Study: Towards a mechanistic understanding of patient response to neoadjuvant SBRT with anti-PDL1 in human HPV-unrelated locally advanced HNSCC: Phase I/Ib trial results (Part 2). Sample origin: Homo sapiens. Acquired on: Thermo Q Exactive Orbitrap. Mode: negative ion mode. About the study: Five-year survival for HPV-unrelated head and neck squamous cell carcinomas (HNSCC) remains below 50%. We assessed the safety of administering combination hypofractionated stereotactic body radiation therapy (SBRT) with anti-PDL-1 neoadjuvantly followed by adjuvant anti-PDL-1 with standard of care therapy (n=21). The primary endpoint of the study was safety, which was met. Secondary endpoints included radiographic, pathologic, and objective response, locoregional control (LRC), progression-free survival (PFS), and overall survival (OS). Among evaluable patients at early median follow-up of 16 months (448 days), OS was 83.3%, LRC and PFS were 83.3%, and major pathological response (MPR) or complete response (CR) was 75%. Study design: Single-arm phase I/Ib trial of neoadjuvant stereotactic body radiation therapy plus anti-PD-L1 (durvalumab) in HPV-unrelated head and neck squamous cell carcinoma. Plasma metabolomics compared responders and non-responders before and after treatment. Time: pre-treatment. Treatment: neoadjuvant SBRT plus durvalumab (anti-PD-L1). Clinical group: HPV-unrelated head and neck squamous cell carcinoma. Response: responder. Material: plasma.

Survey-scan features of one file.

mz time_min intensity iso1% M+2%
124.998 1.65 5.1e3 - -
102.955 1.66 7.5e4 - -
141.029 1.66 2.8e4 - -
157.011 1.66 1.8e4 - -
180.972 1.66 1.7e4 - -
92.926 1.66 1.6e4 - -
119.946 1.66 1.0e4 - -
129.018 1.66 8.5e3 - -
324.946 1.66 8.2e3 - -
270.975 1.66 8.2e3 - -
216.900 1.66 7.1e3 - -
280.989 1.66 6.9e3 - -
159.040 1.66 6.7e3 - -
208.939 1.66 6.5e3 - -
205.072 1.66 6.5e3 - -
213.185 1.66 6.2e3 - -
280.920 1.66 6.1e3 - -
241.217 1.66 5.9e3 - -
172.976 1.66 5.6e3 - -
114.055 1.66 5.2e3 - -
131.035 1.67 9.4e3 - -
146.982 1.67 5.5e3 - -
199.170 1.68 8.9e3 - -
167.045 1.68 5.8e3 - -
100.022 1.69 9.4e3 - -
161.947 1.69 8.8e3 - -
142.995 1.69 8.7e3 - -
131.983 1.69 6.4e3 - -
332.945 1.69 5.6e3 - -
149.936 1.70 4.6e4 - -
178.942 1.70 3.4e4 - -
226.965 1.70 1.4e4 - -
309.823 1.70 9.7e3 - -
234.975 1.70 7.4e3 - -
108.027 1.70 6.6e3 - -
164.926 1.71 1.7e5 - -
242.943 1.71 9.3e4 - -
304.914 1.71 4.1e4 - -
246.886 1.71 1.7e4 - -
310.931 1.71 1.7e4 - -
204.966 1.71 1.5e4 - -
232.972 1.71 1.1e4 - -
130.058 1.71 6.8e3 - -
248.935 1.71 6.2e3 - -
235.973 1.71 5.8e3 - -
440.860 1.72 8.0e4 - -
568.772 1.72 7.6e4 - -
101.034 1.72 3.8e4 - -
130.086 1.72 3.2e4 - -
146.922 1.72 3.0e4 - -
680.750 1.72 2.8e4 - -
526.762 1.72 2.1e4 - -
176.951 1.72 1.3e4 - -
86.023 1.72 2.0e5 - -
95.024 1.72 1.7e5 - -
241.119 1.72 1.6e5 - -
115.919 1.72 1.5e5 - -
107.024 1.72 1.3e5 - -
125.034 1.72 9.4e4 - -
164.071 1.72 8.3e4 - -
283.082 1.72 7.7e4 - -
131.070 1.72 7.7e4 - -
186.113 1.72 7.2e4 - -
140.045 1.72 5.7e4 - -
114.018 1.72 5.5e4 - -
100.039 1.72 5.0e4 - -
145.061 1.72 4.1e4 - -
152.045 1.72 3.9e4 - -
144.102 1.72 3.6e4 - -
166.061 1.72 3.5e4 - -
244.931 1.72 3.4e4 - -
119.024 1.72 3.2e4 - -
231.937 1.72 2.3e4 - -
129.054 1.73 2.2e5 - -
217.108 1.73 2.1e5 - -
137.023 1.73 1.9e5 - -
97.039 1.73 1.9e5 - -
100.932 1.73 1.6e5 - -
117.927 1.73 1.6e5 - -
189.112 1.73 8.9e4 - -
204.066 1.73 8.5e4 - -
185.081 1.73 8.4e4 - -
245.139 1.73 7.4e4 - -
160.934 1.73 7.1e4 - -
333.040 1.73 5.9e4 - -
275.114 1.73 5.5e4 - -
71.012 1.73 5.4e4 - -
171.138 1.73 5.0e4 - -
273.134 1.73 5.0e4 - -
247.119 1.73 4.7e4 - -
87.018 1.73 4.5e4 - -
137.034 1.73 4.5e4 - -
241.108 1.73 4.4e4 - -
139.050 1.73 4.4e4 - -
297.134 1.73 3.4e4 - -
259.119 1.73 3.2e4 - -
329.161 1.73 2.6e4 - -
94.028 1.73 2.4e4 - -
99.007 1.73 2.4e4 - -
142.050 1.73 2.3e4 - -
81.044 1.73 2.2e4 - -
283.264 1.73 1.9e4 - -
141.054 1.73 1.7e4 - -
257.139 1.74 2.0e5 11 -
124.050 1.74 2.0e5 9 -
269.097 1.74 1.6e5 - -
259.155 1.74 1.5e5 - -
229.108 1.74 1.2e5 - -
280.097 1.74 1.2e5 - -
317.114 1.74 1.2e5 - -
225.113 1.74 1.1e5 - -
255.135 1.74 9.9e4 - -
236.025 1.74 9.8e4 - -
156.102 1.74 7.5e4 - -
207.079 1.74 7.1e4 - -
291.079 1.74 7.1e4 - -
245.103 1.74 6.9e4 - -
114.933 1.74 6.0e4 - -
242.140 1.74 5.5e4 - -
287.150 1.74 5.3e4 - -
275.150 1.74 4.9e4 - -
65.997 1.74 4.9e4 - -
104.024 1.74 4.2e4 - -
285.134 1.74 3.8e4 - -
151.050 1.74 3.8e4 - -
189.077 1.74 3.6e4 - -
239.092 1.74 3.3e4 - -
146.035 1.74 3.2e4 - -
133.039 1.74 3.2e4 - -
283.119 1.74 3.2e4 - -
217.144 1.74 3.1e4 - -
112.039 1.74 3.1e4 - -
183.066 1.74 2.5e4 - -
348.001 1.74 2.5e4 - -
125.096 1.74 2.4e4 - -
115.006 1.74 2.4e4 - -
281.104 1.74 2.1e4 - -
294.812 1.74 2.0e4 - -
99.044 1.74 2.0e4 - -
190.948 1.74 1.9e5 - -
127.039 1.74 1.6e5 - -
269.150 1.74 1.5e5 - -
381.153 1.74 1.1e5 - -
303.145 1.74 1.1e5 - -
539.249 1.74 1.1e5 - -
334.048 1.74 1.0e5 - -
145.086 1.74 1.0e5 - -
624.339 1.74 9.9e4 - -
232.059 1.74 9.7e4 - -
199.097 1.74 9.3e4 - -
142.065 1.74 9.2e4 - -
153.091 1.74 8.6e4 - -
197.081 1.74 7.3e4 - -
211.097 1.74 6.3e4 - -
258.171 1.74 6.2e4 - -
253.106 1.74 6.2e4 - -
367.098 1.74 6.0e4 - -
171.047 1.74 5.6e4 - -
223.097 1.74 5.3e4 - -
225.060 1.74 5.2e4 - -
71.012 1.74 5.1e4 - -
439.160 1.74 5.0e4 - -
343.995 1.74 4.8e4 - -
495.223 1.74 4.5e4 - -
98.034 1.74 4.5e4 - -
135.044 1.74 4.5e4 - -
227.092 1.74 4.2e4 - -
73.028 1.74 4.0e4 - -
317.160 1.74 3.6e4 - -
113.023 1.74 3.6e4 - -
271.119 1.74 3.3e4 - -
181.086 1.74 3.1e4 - -
177.077 1.74 3.0e4 - -
156.066 1.74 2.8e4 - -
301.166 1.74 2.5e4 - -
214.116 1.74 2.5e4 - -
361.223 1.74 2.3e4 - -
197.118 1.74 2.2e4 - -
138.018 1.74 2.1e4 - -
347.003 1.74 1.9e4 - -
79.029 1.74 1.8e4 - -
84.021 1.74 1.8e4 - -
327.145 1.74 1.7e4 - -
67.029 1.74 1.7e4 - -
155.070 1.75 1.0e5 - -
583.256 1.75 8.8e4 - -
528.263 1.75 8.2e4 - -
185.000 1.75 5.7e4 - -
357.141 1.75 5.6e4 - -
198.113 1.75 5.3e4 - -
118.926 1.75 4.6e4 - -
92.973 1.75 3.8e4 - -
182.008 1.75 2.7e4 - -
136.039 1.75 2.4e4 - -
144.044 1.75 2.3e4 - -
112.014 1.75 2.1e4 - -
123.044 1.75 2.0e4 - -
185.074 1.75 2.2e5 - -
188.006 1.75 2.0e5 - -
79.955 1.75 1.5e5 - -
481.244 1.75 9.9e4 - -
387.185 1.75 8.3e4 - -
464.301 1.75 7.0e4 - -
462.177 1.75 6.5e4 - -
158.118 1.75 5.8e4 - -
479.228 1.75 5.2e4 - -
149.060 1.75 2.7e4 - -
110.043 1.75 2.3e4 - -
115.075 1.76 1.7e5 - -
162.066 1.76 3.6e4 - -
128.958 1.76 2.1e4 - -
164.926 1.76 2.0e5 - -
192.082 1.76 1.2e5 - -
200.129 1.76 1.0e5 - -
130.065 1.76 5.7e4 - -
166.923 1.76 5.6e4 - -
190.928 1.76 5.0e4 - -
155.107 1.76 3.3e4 - -
160.953 1.76 3.3e4 - -
96.055 1.76 2.4e4 - -
613.359 1.77 2.2e5 38 -
217.002 1.77 1.5e5 - -
289.165 1.77 1.4e5 - -
232.994 1.77 1.3e5 - -
271.155 1.77 1.1e5 - -
172.993 1.77 1.1e5 - -
565.302 1.77 9.7e4 50 -
512.268 1.77 8.8e4 34 -
429.069 1.77 7.9e4 - -
351.052 1.77 6.0e4 - -
199.090 1.77 5.4e4 - -
145.049 1.78 1.9e5 - -
157.122 1.78 1.3e5 - -
275.131 1.78 1.3e5 - -
123.055 1.78 1.2e5 - -
315.076 1.78 1.2e5 - -
103.074 1.78 1.0e5 - -
82.040 1.78 1.0e5 - -
313.127 1.78 1.0e5 - -
328.162 1.78 7.1e4 - -
217.017 1.78 6.6e4 - -
345.104 1.78 6.3e4 - -
269.139 1.78 3.8e4 - -
80.024 1.78 2.8e4 - -
213.113 1.78 1.8e5 - -
101.059 1.78 1.6e5 - -
230.831 1.78 1.2e5 - -
413.200 1.78 1.1e5 - -
277.129 1.78 1.0e5 - -
160.934 1.78 9.3e4 - -
537.178 1.78 9.1e4 - -
627.374 1.78 8.7e4 - -
315.085 1.78 8.3e4 - -
255.233 1.78 7.8e4 - -
193.090 1.78 7.3e4 - -
314.047 1.78 6.6e4 - -
628.378 1.78 6.0e4 - -
160.051 1.78 4.4e4 - -
73.028 1.78 3.4e4 - -
160.841 1.78 3.1e4 - -
122.023 1.78 2.6e4 - -
549.186 1.79 2.0e5 - -
350.023 1.79 1.3e5 - -
213.022 1.79 1.2e5 - -
313.119 1.79 1.0e5 - -
365.939 1.79 8.8e4 - -
196.842 1.79 8.7e4 - -
443.156 1.79 8.6e4 - -
334.047 1.79 8.5e4 - -
345.156 1.79 8.2e4 - -
517.174 1.79 7.5e4 - -
531.175 1.79 6.6e4 - -
276.053 1.79 6.5e4 - -
195.066 1.79 6.3e4 - -
198.839 1.79 6.3e4 - -
283.155 1.79 6.1e4 - -
379.055 1.79 4.8e4 - -
71.012 1.79 4.1e4 - -
139.075 1.79 3.7e4 - -
417.213 1.79 3.6e4 - -
192.964 1.79 3.5e4 - -
469.227 1.79 3.3e4 - -
160.938 1.79 3.2e4 - -
171.946 1.79 3.1e4 - -
165.836 1.79 2.2e4 - -
363.943 1.79 1.4e5 - -
144.922 1.79 1.2e5 - -
629.248 1.79 9.8e4 - -
141.091 1.79 9.6e4 - -
175.079 1.79 9.4e4 - -
183.102 1.79 8.1e4 - -
300.044 1.79 7.2e4 - -
353.032 1.79 7.0e4 - -
99.924 1.79 6.2e4 - -
179.070 1.79 5.7e4 - -
157.068 1.79 4.9e4 - -
377.021 1.79 4.7e4 - -
301.041 1.79 4.4e4 - -
135.970 1.79 3.3e4 - -
93.000 1.79 2.7e4 - -
363.061 1.80 8.2e4 - -
493.244 1.80 7.9e4 - -
155.865 1.80 5.4e4 - -
223.097 1.80 4.5e4 - -
225.113 1.80 4.2e4 - -
273.171 1.80 2.9e4 - -
393.192 1.80 2.4e4 - -
315.145 1.80 2.7e4 - -
193.086 1.80 2.1e4 - -
369.035 1.80 2.0e4 - -
318.929 1.80 1.8e4 - -
256.959 1.80 1.6e4 - -
221.066 1.81 1.1e5 - -
307.052 1.81 1.8e4 - -
397.205 1.82 1.2e5 - -
215.009 1.82 2.7e4 - -
444.144 1.82 1.6e4 - -
278.051 1.82 1.5e4 - -
341.002 1.82 1.5e4 - -
132.899 1.82 1.4e4 - -
301.202 1.82 1.1e4 - -
443.123 1.82 1.9e5 23 -
195.810 1.82 1.9e5 - -
399.919 1.82 1.4e5 - -
345.050 1.82 1.4e5 18 -
401.916 1.82 1.4e5 - -
395.148 1.82 1.2e5 - -
199.804 1.82 9.8e4 - -
153.867 1.82 8.6e4 - -
422.167 1.82 8.5e4 - -
741.332 1.82 8.0e4 41 -
267.072 1.82 7.7e4 - -
83.049 1.82 7.7e4 - -
459.097 1.82 7.5e4 - -
581.246 1.82 6.8e4 42 -
369.174 1.82 6.7e4 - -
757.297 1.82 6.5e4 - -
403.912 1.82 5.7e4 - -
339.002 1.82 5.1e4 - -
307.139 1.82 4.8e4 - -
395.208 1.82 4.7e4 - -
343.213 1.82 4.4e4 - -
165.091 1.82 4.4e4 - -
169.833 1.82 4.1e4 - -
397.144 1.82 3.8e4 - -
168.102 1.82 3.1e4 - -
433.094 1.82 2.9e4 - -
87.018 1.82 2.8e4 - -
397.127 1.82 2.8e4 - -
427.146 1.82 2.8e4 - -
201.801 1.82 2.7e4 - -
449.141 1.82 2.7e4 - -
255.822 1.82 2.6e4 - -
621.238 1.82 2.6e4 - -
295.155 1.82 2.4e4 - -
461.095 1.82 2.3e4 - -
265.093 1.82 2.2e4 - -
160.910 1.82 1.9e4 - -
112.039 1.82 1.7e4 - -
99.044 1.82 1.6e4 - -
199.170 1.82 1.1e4 - -
183.138 1.83 2.0e5 - -
244.908 1.83 1.6e5 - -
220.941 1.83 1.4e5 - -
246.905 1.83 1.4e5 - -
227.129 1.83 1.3e5 11 -
146.024 1.83 1.0e5 - -
143.107 1.83 9.1e4 - -
136.890 1.83 8.9e4 - -
222.938 1.83 8.3e4 - -
135.044 1.83 6.0e4 - -
149.060 1.83 5.7e4 - -
248.902 1.83 4.4e4 - -
151.039 1.83 3.6e4 - -
135.894 1.83 3.5e4 - -
140.985 1.83 3.1e4 - -
208.104 1.83 3.1e4 - -
237.113 1.83 2.9e4 - -
223.118 1.83 2.7e4 - -
317.160 1.83 2.4e4 - -
104.952 1.83 2.4e4 - -
303.145 1.83 2.4e4 - -
209.102 1.83 2.3e4 - -
158.911 1.83 2.1e4 - -
273.075 1.83 2.0e4 - -
125.899 1.83 2.0e4 - -
110.023 1.83 1.8e4 - -
155.001 1.83 1.7e4 - -
113.988 1.83 1.6e4 - -
343.070 1.83 1.5e4 - -
128.958 1.83 1.4e4 - -
195.102 1.84 4.4e4 - -
249.153 1.84 2.0e4 - -
240.095 1.84 7.6e4 - -
188.071 1.84 6.6e4 - -
264.891 1.84 2.6e4 - -
371.171 1.84 2.5e4 - -
397.223 1.84 2.3e4 - -
216.132 1.84 2.1e4 - -
167.107 1.84 1.3e4 - -
